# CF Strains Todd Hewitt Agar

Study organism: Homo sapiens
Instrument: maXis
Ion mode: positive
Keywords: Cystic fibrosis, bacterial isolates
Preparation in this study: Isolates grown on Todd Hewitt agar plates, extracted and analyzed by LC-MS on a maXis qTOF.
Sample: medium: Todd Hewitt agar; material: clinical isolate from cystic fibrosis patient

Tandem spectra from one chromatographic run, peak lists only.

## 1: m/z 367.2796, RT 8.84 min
strong (>30%): 324.324
medium (5-30%): 350.148 325.342 319.150 302.193 300.337 297.086 185.032 167.032 163.076 156.194 123.112 116.106 110.940

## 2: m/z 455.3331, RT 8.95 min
strong (>30%): 455.334
medium (5-30%): 453.323 406.303 392.211 355.191 286.990 284.098 255.158 213.168 184.896 172.037 148.817 140.967 107.964

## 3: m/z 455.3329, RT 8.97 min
strong (>30%): 455.335
medium (5-30%): 453.277 424.355 417.312 395.062 384.454 336.406 319.204 301.219 254.124 244.861 224.936 181.060 164.929

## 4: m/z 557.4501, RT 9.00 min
strong (>30%): 301.210
medium (5-30%): 302.215 301.268
weak (<5%): 555.472 436.243 419.308 303.217 302.067 301.064 267.009 242.843 229.151 219.174 195.131

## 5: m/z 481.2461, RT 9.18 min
strong (>30%): 481.250
medium (5-30%): 479.393 429.373 425.189 413.256 365.170 294.048 285.013 275.076 235.053 225.034 186.099 158.108 144.095

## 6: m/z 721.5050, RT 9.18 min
strong (>30%): 685.436
medium (5-30%): 718.459 685.229 663.447 608.393 607.397 554.348 551.331 496.267 495.261 365.325 310.883 199.147 186.129

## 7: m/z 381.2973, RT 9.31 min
strong (>30%): 343.135 324.322 313.106 214.252 212.237 205.239 153.888 145.047 135.117 107.082
medium (5-30%): 267.973

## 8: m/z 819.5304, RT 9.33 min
strong (>30%): 686.444 685.435 157.084
medium (5-30%): 687.465 685.515 357.143 277.218 223.143 200.120 197.111 184.069 159.095 158.153 107.970

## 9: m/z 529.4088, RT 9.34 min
strong (>30%): 529.409
medium (5-30%): 516.299 488.898 477.115 467.206 447.304 445.368 410.104 283.261 202.104 185.087 178.130 164.901 93.072

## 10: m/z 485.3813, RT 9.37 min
strong (>30%): 485.380
medium (5-30%): 434.390 431.226 416.201 412.914 374.938 314.075 284.839 239.232 238.029 215.182 194.831 173.174 145.054

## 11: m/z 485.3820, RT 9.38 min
strong (>30%): 485.379
medium (5-30%): 447.291 413.278 401.374 371.175 256.264 250.181 249.179 226.233 185.888 156.948 149.092 105.069 101.057

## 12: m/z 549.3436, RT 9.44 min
strong (>30%): 549.338 438.218 376.239 373.183 298.342 280.078 255.151 186.077 185.077 183.059 179.070 153.114 137.065 132.100

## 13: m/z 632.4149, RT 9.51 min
strong (>30%): 632.415 211.095
medium (5-30%): 630.395 629.428 573.407 572.389 477.294 309.155 308.154 299.064 293.174 290.138 280.152 267.159

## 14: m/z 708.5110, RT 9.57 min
strong (>30%): 664.453 663.454 608.391 607.391 552.332 551.327 495.265
medium (5-30%): 708.501 665.456 663.340 609.396 608.453 496.271 213.113

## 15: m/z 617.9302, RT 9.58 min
strong (>30%): 615.445
medium (5-30%): 615.586 552.940 474.975 451.302 387.246 336.264 318.855 258.902 242.285 226.959 210.111 178.116 144.078

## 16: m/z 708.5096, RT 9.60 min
strong (>30%): 664.453 663.448 609.391 608.388 607.387 552.333 551.326 495.265
medium (5-30%): 705.507 705.436 564.501 553.329 496.264 115.073

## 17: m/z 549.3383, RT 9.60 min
strong (>30%): 549.332 547.385 434.251 405.677 317.174 227.106 222.136 221.159 183.066 171.058 165.052 161.058 137.054 121.068

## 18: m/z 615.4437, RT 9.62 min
strong (>30%): 615.445
medium (5-30%): 588.411 465.341 449.251 402.274 371.146 313.302 255.227 212.006 200.074 176.067 144.076 111.044 101.063

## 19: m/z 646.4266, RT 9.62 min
strong (>30%): 646.424 474.278
medium (5-30%): 644.476 589.381 586.397 535.295 436.862 430.297 362.153 281.170 280.149 262.148 205.085 196.218

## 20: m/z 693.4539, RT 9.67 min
strong (>30%): 693.451
medium (5-30%): 691.482 655.401 551.331 506.364 505.349 495.265 437.212 382.188 284.809 227.131 211.090 190.013 117.093

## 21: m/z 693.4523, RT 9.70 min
strong (>30%): 693.450 551.325
medium (5-30%): 691.449 690.434 625.316 552.341 505.347 437.209 379.260 260.151 249.134 242.285 227.129 203.139

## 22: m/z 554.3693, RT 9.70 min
strong (>30%): 554.370 254.141 252.125 236.126 234.111 89.058
medium (5-30%): 552.631 551.385 551.365 446.255 441.267 334.132 327.224 236.164

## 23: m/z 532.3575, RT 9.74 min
strong (>30%): 532.357 192.979
medium (5-30%): 530.472 529.396 529.361 515.314 482.264 420.253 363.163 308.955 281.063 166.092 152.070 117.101

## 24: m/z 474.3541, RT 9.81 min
strong (>30%): 474.352
medium (5-30%): 472.333 471.368 471.326 364.246 362.228 271.157 249.067 245.150 154.062 149.024 125.065 84.048 82.944

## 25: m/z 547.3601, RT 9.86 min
strong (>30%): 413.267 157.083
medium (5-30%): 488.264 399.353 301.142 244.208 241.087 234.149 219.148 199.091 158.829 130.160 126.170 110.102

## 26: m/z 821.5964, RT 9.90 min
strong (>30%): 821.600
medium (5-30%): 686.436 685.444 656.447 512.314 509.465 472.354 371.151 297.309 277.168 213.253 117.110 88.113 85.111

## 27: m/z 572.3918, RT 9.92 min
strong (>30%): 572.390 512.369 460.265 449.362 401.247 400.237 331.236 288.113 266.136 248.130 202.118 158.098
medium (5-30%): 237.110 220.134

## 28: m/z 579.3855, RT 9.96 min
strong (>30%): 579.384 577.371
medium (5-30%): 576.307 494.101 469.346 467.255 397.143 281.169 246.063 226.115 202.896 171.118 166.082 87.044

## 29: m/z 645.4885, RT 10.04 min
strong (>30%): 645.491
medium (5-30%): 643.397 643.341 623.411 611.362 605.884 535.297 368.799 339.227 263.123 207.140 135.084 131.035 99.086

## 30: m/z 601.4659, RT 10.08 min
strong (>30%): 601.467
medium (5-30%): 599.414 598.437 598.389 532.469 513.350 487.300 429.281 417.334 324.146 273.195 252.125 233.171 123.081

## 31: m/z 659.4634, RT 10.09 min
strong (>30%): 659.462 599.444
medium (5-30%): 657.187 600.440 547.339 495.426 495.268 443.328 417.286 357.241 335.195 284.813 269.151 223.144

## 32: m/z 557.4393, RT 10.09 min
strong (>30%): 557.438
medium (5-30%): 554.449 133.084
weak (<5%): 554.866 473.293 457.312 450.211 443.349 402.898 342.208 331.952 273.129 269.867 95.085

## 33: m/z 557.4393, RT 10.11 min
strong (>30%): 557.438
medium (5-30%): 554.862 507.856 231.105
weak (<5%): 554.350 457.292 367.328 312.003 295.147 293.916 263.133 255.053 224.052 184.884

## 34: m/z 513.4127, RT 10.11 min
strong (>30%): 513.414
weak (<5%): 471.271 469.305 402.230 396.043 387.274 342.112 283.263 256.260 207.175 181.041 156.048 99.085 88.115

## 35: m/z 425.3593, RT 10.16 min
strong (>30%): 425.358
medium (5-30%): 324.331 247.719
weak (<5%): 423.471 409.451 402.833 382.259 327.090 309.172 287.152 251.141 249.223 189.165 135.135

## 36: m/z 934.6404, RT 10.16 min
strong (>30%): 750.431 749.425 694.364 693.361 637.296 583.356 581.236 528.306 527.300 471.239 415.172
medium (5-30%): 731.413 675.350 639.430

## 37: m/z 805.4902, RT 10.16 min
strong (>30%): 527.301 471.235 416.178 415.176
medium (5-30%): 675.341 619.292 563.353 528.307 472.238 313.205 275.219 231.108 215.144 150.066

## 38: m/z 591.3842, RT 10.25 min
strong (>30%): 591.382 335.215 310.307
medium (5-30%): 589.410 588.478 552.361 533.378 532.361 531.356 481.267 479.263 214.072 213.074 167.070

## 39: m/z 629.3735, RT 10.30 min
strong (>30%): 629.367
medium (5-30%): 627.514 586.537 478.079 475.266 458.280 447.013 444.311 432.232 415.374 348.057 189.050 181.962 117.093

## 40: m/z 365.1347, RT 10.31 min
strong (>30%): 363.330 278.036 256.283 197.163 183.190 179.107 167.134 121.100 80.947

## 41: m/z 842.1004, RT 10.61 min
strong (>30%): 842.103 244.166 215.141 186.123 175.132 117.091
medium (5-30%): 619.394 386.233 331.221 291.213 248.154 214.142 206.145 139.022

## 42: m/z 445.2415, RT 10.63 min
strong (>30%): 445.247
medium (5-30%): 443.328 443.296 443.202 442.365 399.248 341.183 210.225 199.134 176.069 167.140 167.073 165.164 157.090

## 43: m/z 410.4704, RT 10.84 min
strong (>30%): 410.470
medium (5-30%): 408.129 375.091 371.166 365.166 301.141 258.164 242.283 229.997 225.115 171.131 165.161 162.911 107.970

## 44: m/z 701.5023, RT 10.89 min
strong (>30%): 701.502 645.358
medium (5-30%): 699.950 699.460 699.421 669.435 646.370 644.357 502.362 341.188 317.241 206.142 117.093 87.043

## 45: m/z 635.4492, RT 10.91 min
strong (>30%): 635.453 633.433 521.313
medium (5-30%): 633.913 611.727 523.323 521.385 355.140 336.039 226.953 197.122 187.153 178.061 115.883

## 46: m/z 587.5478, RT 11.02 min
strong (>30%): 587.544
medium (5-30%): 585.935 585.480 585.031 584.901 485.251 481.387 411.428 233.170 218.922 209.113 177.117 175.133 168.897

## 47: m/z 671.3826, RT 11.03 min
strong (>30%): 671.384
medium (5-30%): 669.466 669.424 537.950 533.151 524.493 468.103 371.250 339.322 314.201 268.161 203.136 191.125 143.083

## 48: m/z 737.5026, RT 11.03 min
strong (>30%): 737.494 735.498
medium (5-30%): 734.521 733.477 675.475 512.268 369.238 324.890 293.200 240.109 239.091 195.100 193.086 127.042

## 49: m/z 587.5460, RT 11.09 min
strong (>30%): 587.545
medium (5-30%): 563.372 341.717 255.230 216.921 198.127 184.893 157.099 123.116 122.106 117.093 115.086 107.972 87.045

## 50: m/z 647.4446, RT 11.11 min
strong (>30%): 647.445 229.068
medium (5-30%): 645.488 645.401 588.421 535.321 490.360 228.840 211.057 193.047 179.101 165.052 151.149 135.003

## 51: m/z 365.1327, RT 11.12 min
strong (>30%): 350.322 349.318 349.117 347.159 312.325 283.190 275.168 256.262 235.135 226.950 185.172 184.894 183.179 90.976

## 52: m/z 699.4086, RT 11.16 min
strong (>30%): 699.407
medium (5-30%): 697.678 697.562 696.465 695.799 669.138 645.367 589.310 515.373 496.336 310.299 175.029 117.096 106.966

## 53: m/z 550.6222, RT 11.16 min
strong (>30%): 550.621
medium (5-30%): 548.616 547.350 494.318 355.125 355.077 315.973 293.739 283.161 274.906 263.162 202.082 149.095 108.046

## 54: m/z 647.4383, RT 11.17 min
strong (>30%): 647.441 229.069
medium (5-30%): 645.563 630.213 623.417 589.439 538.332 505.323 357.241 331.206 304.149 213.071 194.128 103.131

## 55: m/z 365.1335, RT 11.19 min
strong (>30%): 349.316 345.176 329.192 322.307 318.152 273.078 257.981 183.192 182.064 161.010

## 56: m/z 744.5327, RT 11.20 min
strong (>30%): 744.536
medium (5-30%): 742.522 700.410 628.870 414.846 409.764 391.273 251.008 213.066 157.104 133.079 132.099 108.908 85.030

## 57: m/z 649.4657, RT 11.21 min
strong (>30%): 649.465 647.446
medium (5-30%): 590.439 589.439 538.348 537.337 535.325 423.187 213.075 213.050 211.058 167.074 108.020 95.089

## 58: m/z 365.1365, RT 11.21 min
strong (>30%): 365.141 363.247 350.312 339.199 324.321 323.070 311.263 308.177 271.207 251.044 237.122 183.189 179.073 98.919

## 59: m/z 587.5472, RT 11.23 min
strong (>30%): 587.545
medium (5-30%): 584.886 584.377 554.372 523.460 518.471 299.035 243.925 233.170 226.947 225.208 218.922 186.123 129.058

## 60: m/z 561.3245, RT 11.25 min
strong (>30%): 561.321 559.520 559.462 559.379
medium (5-30%): 517.237 515.310 503.419 451.311 356.071 282.279 203.074 149.135 116.056 107.967

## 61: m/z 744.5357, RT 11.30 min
strong (>30%): 744.533
medium (5-30%): 742.569 742.519 689.035 685.517 684.609 684.509 545.899 539.333 327.158 308.145 251.091 244.129 186.126

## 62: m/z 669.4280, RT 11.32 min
strong (>30%): 669.424 537.536 311.299 87.044
medium (5-30%): 667.564 445.392 426.199 319.210 223.085 221.100 204.146 164.919 133.086 59.986

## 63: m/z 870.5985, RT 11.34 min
strong (>30%): 870.598 261.175 258.153 229.141 200.122
medium (5-30%): 402.254 359.211 319.208 230.232 203.127 201.130 186.120 175.133 158.125

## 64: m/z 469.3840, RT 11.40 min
strong (>30%): 469.387 467.409 467.194 466.547 431.351 371.154 232.983 207.212 200.956 199.965 198.964 184.884 175.039 64.910

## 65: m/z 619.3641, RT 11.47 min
strong (>30%): 619.364
medium (5-30%): 617.439 581.200 577.033 573.358 572.011 561.048 532.866 434.687 387.215 319.964 230.984 166.085 144.150

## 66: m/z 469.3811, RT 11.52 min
strong (>30%): 469.381 467.530 467.398 467.206 287.174 121.100 116.055
medium (5-30%): 466.543 425.295 288.225 213.242 146.169 133.091 133.004

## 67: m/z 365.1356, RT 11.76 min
strong (>30%): 363.148 350.317 332.371 324.327 324.295 320.138 250.155 198.074 181.070 166.156 163.032 149.130 126.049 105.032

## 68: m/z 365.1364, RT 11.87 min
strong (>30%): 365.139 346.150 327.221 324.325 289.205 263.233 221.110 184.168 183.190 181.850 156.135 132.988 90.979
medium (5-30%): 243.095

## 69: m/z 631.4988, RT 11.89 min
strong (>30%): 587.438 586.440 531.377 530.379 475.323 474.313
medium (5-30%): 629.567 629.422 628.776 588.444 585.533 418.253 202.886 135.002

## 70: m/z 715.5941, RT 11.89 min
strong (>30%): 586.441 530.383 130.160
medium (5-30%): 714.002 661.421 661.365 587.444 511.412 474.314 423.253 377.268 226.958 197.114 131.161

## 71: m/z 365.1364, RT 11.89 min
strong (>30%): 326.338 324.319 305.160 282.868 255.127 254.204 220.066 213.016 183.183 175.042 158.967 107.090 90.976 85.102

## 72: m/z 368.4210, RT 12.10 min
strong (>30%): 368.422
medium (5-30%): 364.905 325.328 324.324 324.243 304.045 299.260 284.303 247.088 221.120 119.073
weak (<5%): 339.334 176.867 97.099

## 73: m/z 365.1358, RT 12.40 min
strong (>30%): 348.173 332.993 324.323 307.041 305.173 305.149 244.041 243.095 223.090 197.075 184.903 184.195 132.107 90.977

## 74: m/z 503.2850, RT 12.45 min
strong (>30%): 503.284
medium (5-30%): 501.348 501.295 458.273 457.272 437.321 371.165 286.234 235.152 234.905 218.934 184.889 183.101 96.924

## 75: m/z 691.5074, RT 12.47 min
strong (>30%): 691.515 689.494
medium (5-30%): 689.441 684.401 579.384 578.377 525.291 364.852 302.218 279.141 232.895 218.916 216.924 197.083

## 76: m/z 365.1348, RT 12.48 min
strong (>30%): 349.341 329.064 307.828 299.208 246.310 226.948 183.185 177.131 176.071 162.047 127.166 108.146 90.980 80.956

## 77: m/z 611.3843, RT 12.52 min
strong (>30%): 611.383 609.498 609.338
medium (5-30%): 549.226 482.003 472.998 375.337 335.940 309.319 303.154 254.257 226.952 200.954 87.047

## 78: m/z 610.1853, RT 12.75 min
strong (>30%): 418.999 355.070 299.063 285.011 239.098
medium (5-30%): 359.030 358.077 357.069 356.070 344.973 300.060 240.091 222.090 221.087

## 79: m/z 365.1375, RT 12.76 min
strong (>30%): 349.320 329.068 323.230 267.820 219.175 199.120 193.992 183.109 178.159 175.110 161.135 156.177 149.133 93.070

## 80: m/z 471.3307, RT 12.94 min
strong (>30%): 471.328
medium (5-30%): 427.277 425.315 355.080 271.008 270.243 242.949 235.137 222.989 202.223 196.913 162.998 110.075 90.977

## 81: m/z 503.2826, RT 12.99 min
strong (>30%): 503.282
medium (5-30%): 501.381 500.399 458.271 457.281 410.137 385.244 317.028 268.230 181.103 162.995 158.922 142.101 121.100

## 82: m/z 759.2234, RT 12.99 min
strong (>30%): 757.001 430.100 415.035 359.027 355.073 299.062 242.280 225.046
medium (5-30%): 429.080 360.031 357.073 356.067 310.090 281.053

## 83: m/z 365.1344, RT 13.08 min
strong (>30%): 363.205 354.233 350.315 349.936 327.173 298.242 289.782 289.146 226.948 185.890 184.984 158.962 151.155 136.161

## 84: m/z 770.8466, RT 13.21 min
strong (>30%): 362.924 226.951
medium (5-30%): 701.414 546.953 524.814 430.908 362.957 304.012 261.171 194.997 158.964 140.076 110.070 87.043

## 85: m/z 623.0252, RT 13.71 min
strong (>30%): 623.029 542.838 513.158 507.925 502.880 499.004 497.216 489.529 488.355 486.920 385.436 326.098 266.918 184.945

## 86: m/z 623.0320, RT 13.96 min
strong (>30%): 623.031 540.011 525.875 493.878 477.986 475.974 439.894 436.353 413.972 334.954 329.948 317.208 289.698 263.930
